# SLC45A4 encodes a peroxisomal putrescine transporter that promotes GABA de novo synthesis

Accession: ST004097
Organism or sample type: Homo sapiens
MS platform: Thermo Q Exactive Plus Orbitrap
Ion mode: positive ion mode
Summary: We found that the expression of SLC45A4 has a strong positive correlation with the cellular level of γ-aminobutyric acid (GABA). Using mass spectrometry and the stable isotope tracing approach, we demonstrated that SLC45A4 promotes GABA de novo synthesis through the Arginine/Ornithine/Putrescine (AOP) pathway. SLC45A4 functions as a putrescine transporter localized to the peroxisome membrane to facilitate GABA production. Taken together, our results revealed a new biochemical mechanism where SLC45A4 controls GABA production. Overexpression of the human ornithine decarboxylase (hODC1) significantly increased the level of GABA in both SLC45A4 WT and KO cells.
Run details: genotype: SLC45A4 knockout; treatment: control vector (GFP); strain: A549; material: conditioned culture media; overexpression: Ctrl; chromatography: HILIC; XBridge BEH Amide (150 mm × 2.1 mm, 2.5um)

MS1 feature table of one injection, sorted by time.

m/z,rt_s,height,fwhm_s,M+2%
393.209,374,1.8e5,14,-
225.205,374,1.6e5,2,-
492.908,374,1.3e5,6,-
501.973,374,1.3e5,6,-
361.234,374,1.2e5,10,-
487.189,374,1.1e5,3,-
357.283,374,9.6e4,3,-
191.115,374,9.6e4,6,-
730.893,374,9.3e4,4,-
389.230,374,9.0e4,10,-
105.999,375,1.2e5,2,-
586.890,375,1.4e5,5,-
350.795,375,8.1e4,2,-
212.004,375,6.7e4,6,-
366.139,375,1.9e5,5,-
377.945,375,1.2e5,4,-
303.141,375,1.0e5,3,-
437.235,375,8.9e4,7,-
602.948,376,1.8e5,12,-
604.922,376,1.7e5,8,-
438.942,376,1.5e5,9,-
189.073,376,1.5e5,5,-
564.909,376,1.3e5,6,-
520.919,376,1.1e5,5,-
504.888,376,1.1e5,4,-
563.918,376,9.0e4,3,-
295.934,376,8.0e4,10,-
289.162,376,7.9e4,11,-
273.094,376,7.8e4,8,-
157.084,376,1.2e5,10,-
668.893,376,1.1e5,2,-
351.213,376,9.3e4,3,-
440.948,376,8.6e4,2,-
229.962,376,8.4e4,17,-
156.042,376,1.9e5,3,-
482.906,376,1.3e5,8,-
484.885,376,1.0e5,5,-
790.915,376,8.9e4,5,-
710.890,376,8.0e4,4,-
626.909,377,2.0e5,6,-
544.906,377,1.6e5,6,-
599.854,377,1.6e5,8,-
385.210,377,1.3e5,4,-
177.038,377,1.0e5,5,-
361.235,377,9.8e4,5,-
172.058,377,1.3e5,9,-
438.916,377,1.3e5,6,-
546.885,377,1.2e5,8,-
532.952,377,9.4e4,6,-
345.988,377,7.1e4,6,-
120.987,377,7.0e4,3,-
271.115,377,6.8e4,6,-
148.023,377,5.5e4,4,-
177.134,377,1.8e5,5,-
708.912,377,1.2e5,5,-
286.126,377,1.1e5,7,-
648.891,377,7.8e4,5,-
403.953,377,5.2e4,4,-
321.950,377,1.5e5,7,-
302.974,377,1.5e5,11,-
356.913,377,1.3e5,8,-
242.100,377,1.3e5,7,-
338.108,377,1.2e5,8,-
628.887,377,1.2e5,5,-
92.037,377,1.1e5,150,-
245.136,377,1.0e5,7,-
262.134,377,9.3e4,7,-
236.933,377,7.9e4,6,-
129.001,377,7.6e4,5,-
306.884,377,6.4e4,12,-
215.978,377,6.2e4,10,-
274.962,377,5.0e4,2,-
462.903,378,1.7e5,8,-
197.090,378,1.2e5,6,-
263.985,378,7.1e4,9,-
199.094,378,5.5e4,7,-
239.089,378,2.0e5,17,-
630.867,378,7.2e4,6,-
98.072,378,6.6e4,554,-
345.204,378,5.5e4,3,-
208.939,378,5.0e4,7,-
337.967,378,1.9e5,10,-
233.078,378,1.8e5,11,-
252.928,378,1.5e5,7,-
422.885,378,1.3e5,6,-
241.116,378,1.3e5,9,-
274.936,378,1.2e5,11,-
313.235,378,1.0e5,8,-
243.120,378,1.0e5,4,-
446.956,378,6.2e4,5,-
185.165,378,5.4e4,39,-
124.097,378,5.3e4,13,-
303.141,378,5.0e4,7,-
524.904,379,1.6e5,8,-
360.924,379,8.5e4,5,-
269.209,379,7.3e4,4,-
570.846,379,6.7e4,5,-
632.847,379,6.4e4,6,-
187.094,379,5.7e4,6,-
242.962,379,5.4e4,5,-
